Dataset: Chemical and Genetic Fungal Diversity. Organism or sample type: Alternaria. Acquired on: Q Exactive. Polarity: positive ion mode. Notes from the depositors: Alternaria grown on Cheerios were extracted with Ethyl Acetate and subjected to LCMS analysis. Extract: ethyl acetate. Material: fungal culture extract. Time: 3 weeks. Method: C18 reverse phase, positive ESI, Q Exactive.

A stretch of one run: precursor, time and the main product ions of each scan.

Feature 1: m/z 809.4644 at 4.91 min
+++ (> 30 %):
394.220 / 438.241
++ (10–30 %):
395.223 / 420.235 / 439.242
+ (≤ 10 %):
157.122 / 195.099 / 210.037 / 293.210 / 311.221 / 315.192 / 333.202 / 421.237

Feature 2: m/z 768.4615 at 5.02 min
+++ (> 30 %):
438.224
++ (10–30 %):
394.197 / 439.227
+ (≤ 10 %):
210.037 / 353.229 / 395.201

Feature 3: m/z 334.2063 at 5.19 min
+++ (> 30 %):
334.204
+ (≤ 10 %):
58.065 / 60.044 / 67.054 / 81.070 / 93.070 / 95.085 / 105.070 / 107.085 / 109.101 / 119.085 / 121.101 / 133.101 / 146.060 / 160.075 / 275.200 / 315.193 / 317.209

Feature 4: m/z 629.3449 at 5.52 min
+++ (> 30 %):
177.088 / 207.098 / 283.150
++ (10–30 %):
301.161
+ (≤ 10 %):
178.092 / 208.102 / 225.109 / 253.140 / 269.135 / 284.153 / 315.177

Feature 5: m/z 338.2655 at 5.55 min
+++ (> 30 %):
338.266
+ (≤ 10 %):
62.060 / 67.054 / 69.070 / 81.070 / 93.070 / 95.085 / 99.080 / 107.086 / 109.101 / 119.085 / 121.101 / 135.117 / 202.049 / 226.950 / 240.966 / 320.258

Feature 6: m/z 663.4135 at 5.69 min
+++ (> 30 %):
333.172 / 351.183 / 369.194 / 392.210
++ (10–30 %):
213.079 / 229.074 / 231.090 / 243.090 / 247.085 / 269.105 / 352.186 / 370.197 / 374.199 / 663.413
+ (≤ 10 %):
241.074 / 255.090 / 285.100 / 316.284

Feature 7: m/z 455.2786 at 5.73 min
+++ (> 30 %):
71.085 / 81.070 / 95.085 / 99.080 / 107.085 / 109.101 / 123.117 / 155.106 / 189.091 / 229.122 / 281.153 / 283.168 / 325.179 / 381.241 / 419.256 / 437.267 / 455.275
++ (10–30 %):
69.070

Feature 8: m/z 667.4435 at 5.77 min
+++ (> 30 %):
241.110 / 353.199 / 371.209
++ (10–30 %):
259.121 / 354.202 / 394.225 / 667.443
+ (≤ 10 %):
60.044 / 223.100 / 242.114 / 260.125 / 264.127 / 282.137 / 316.284 / 335.188 / 372.213 / 389.219 / 395.228

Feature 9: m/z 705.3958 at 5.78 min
+++ (> 30 %):
177.088 / 207.098 / 283.151
++ (10–30 %):
301.161
+ (≤ 10 %):
163.072 / 178.092 / 208.102 / 225.108 / 239.125 / 253.140 / 269.135 / 284.153 / 329.192 / 359.203 / 371.210 / 377.214 / 391.151 / 437.193

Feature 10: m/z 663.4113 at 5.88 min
+++ (> 30 %):
229.074 / 247.085 / 351.182 / 353.199 / 369.194 / 392.210 / 645.400
++ (10–30 %):
213.079 / 231.090 / 241.110 / 243.090 / 252.090 / 333.171 / 352.186 / 370.198 / 371.210 / 394.225 / 644.389

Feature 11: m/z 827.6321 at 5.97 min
+++ (> 30 %):
60.044 / 318.299
++ (10–30 %):
282.278 / 300.289 / 319.303
+ (≤ 10 %):
74.060 / 81.070 / 83.085 / 95.085 / 156.102 / 252.268 / 264.268 / 270.279 / 283.282 / 301.293 / 414.299 / 432.309 / 516.234

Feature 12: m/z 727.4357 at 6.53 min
+++ (> 30 %):
315.192 / 375.213
++ (10–30 %):
376.216
+ (≤ 10 %):
109.065 / 137.059 / 165.127 / 275.200 / 293.210 / 316.195

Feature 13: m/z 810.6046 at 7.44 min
+++ (> 30 %):
236.149 / 498.377
++ (10–30 %):
480.367
+ (≤ 10 %):
58.065 / 60.081 / 144.102 / 162.112 / 184.073 / 237.152 / 481.371 / 499.381 / 810.609

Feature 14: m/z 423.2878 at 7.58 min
+++ (> 30 %):
69.070 / 405.277 / 423.284
++ (10–30 %):
57.070 / 71.085 / 81.070 / 83.085 / 93.070 / 95.085 / 107.085 / 109.101 / 123.116 / 137.059 / 165.091 / 165.127 / 189.091 / 217.122 / 299.163

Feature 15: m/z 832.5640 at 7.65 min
+++ (> 30 %):
507.270
++ (10–30 %):
184.073 / 508.274
+ (≤ 10 %):
745.517

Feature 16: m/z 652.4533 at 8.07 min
+++ (> 30 %):
329.171 / 347.182 / 652.452
+ (≤ 10 %):
69.070 / 74.060 / 81.070 / 95.085 / 277.216 / 293.210 / 295.226 / 306.278 / 330.175 / 339.189 / 339.249 / 341.207 / 348.185 / 357.199 / 621.375

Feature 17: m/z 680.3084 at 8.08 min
+++ (> 30 %):
412.156 / 465.130 / 609.260 / 680.308
++ (10–30 %):
270.041 / 364.071 / 421.140 / 438.143 / 440.188 / 466.134 / 610.263 / 637.291
+ (≤ 10 %):
288.052 / 336.076 / 442.203 / 447.117 / 448.127 / 483.205

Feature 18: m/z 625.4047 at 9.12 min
+++ (> 30 %):
315.192 / 333.202 / 625.404
+ (≤ 10 %):
67.054 / 81.070 / 95.085 / 109.101 / 120.080 / 316.195 / 319.186 / 334.206 / 437.301 / 607.394

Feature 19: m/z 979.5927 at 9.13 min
+++ (> 30 %):
537.302 / 699.353 / 979.592
+ (≤ 10 %):
81.070 / 95.085 / 185.041 / 259.078 / 306.278 / 307.281 / 347.093 / 365.104 / 375.248 / 421.130 / 538.305 / 575.501 / 700.356 / 817.540 / 818.543

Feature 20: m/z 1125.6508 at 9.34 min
+++ (> 30 %):
845.409 / 1125.651
+ (≤ 10 %):
85.027 / 91.037 / 97.027 / 127.039 / 337.272 / 347.093 / 365.104 / 509.146 / 521.307 / 522.310 / 525.140 / 527.157 / 567.187 / 683.357 / 801.545 / 846.412

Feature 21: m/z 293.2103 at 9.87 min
+++ (> 30 %):
81.070 / 95.049 / 109.065 / 137.059 / 165.127 / 293.207
++ (10–30 %):
67.054 / 79.054 / 81.033 / 83.085 / 93.070 / 95.085 / 105.070 / 107.085 / 151.111 / 257.080 / 275.199
+ (≤ 10 %):
91.054

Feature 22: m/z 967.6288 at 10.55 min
+++ (> 30 %):
685.373 / 967.623
++ (10–30 %):
405.135 / 523.323
+ (≤ 10 %):
81.071 / 85.030 / 91.041 / 95.087 / 97.030 / 127.041 / 243.084 / 339.288 / 347.094 / 365.103 / 524.324 / 671.484 / 686.373 / 805.577

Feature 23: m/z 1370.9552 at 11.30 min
+++ (> 30 %):
439.202 / 495.264 / 551.327 / 607.389 / 663.451 / 664.454
++ (10–30 %):
383.139 / 440.205 / 496.267 / 552.330 / 608.392 / 708.507
+ (≤ 10 %):
327.076 / 384.143 / 497.270 / 553.334 / 609.396 / 665.457

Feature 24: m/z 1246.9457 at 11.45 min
+++ (> 30 %):
584.499
++ (10–30 %):
585.502 / 685.432
+ (≤ 10 %):
306.279 / 328.260 / 686.434 / 726.459

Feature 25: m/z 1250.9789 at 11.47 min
+++ (> 30 %):
306.278 / 308.294 / 324.288 / 439.202 / 495.264
++ (10–30 %):
326.304 / 383.139 / 496.267 / 551.327 / 607.389 / 663.451
+ (≤ 10 %):
307.283 / 327.076 / 440.205 / 552.330 / 588.533 / 608.393 / 664.454

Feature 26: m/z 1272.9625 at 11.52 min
+++ (> 30 %):
610.514
++ (10–30 %):
611.518 / 685.432
+ (≤ 10 %):
328.260 / 686.435 / 726.461

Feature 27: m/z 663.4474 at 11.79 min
+++ (> 30 %):
383.140 / 439.202 / 495.264 / 551.327
++ (10–30 %):
57.070 / 327.077 / 496.268 / 607.390
+ (≤ 10 %):
60.045 / 69.070 / 147.116 / 262.252 / 328.082 / 384.143 / 440.205 / 552.331 / 608.393 / 663.450

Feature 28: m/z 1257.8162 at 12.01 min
+++ (> 30 %):
537.302 / 699.353 / 1257.818
++ (10–30 %):
977.576
+ (≤ 10 %):
95.085 / 203.052 / 259.077 / 261.221 / 339.289 / 347.093 / 365.104 / 421.130 / 538.305 / 700.356 / 815.526 / 978.580 / 1095.762 / 1096.753

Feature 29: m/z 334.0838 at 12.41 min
+++ (> 30 %):
270.042 / 288.052 / 293.057
++ (10–30 %):
158.973 / 311.068 / 334.084
+ (≤ 10 %):
167.974 / 176.984 / 181.990 / 224.036 / 252.030 / 269.010 / 271.044 / 287.057 / 289.055 / 294.060 / 312.071
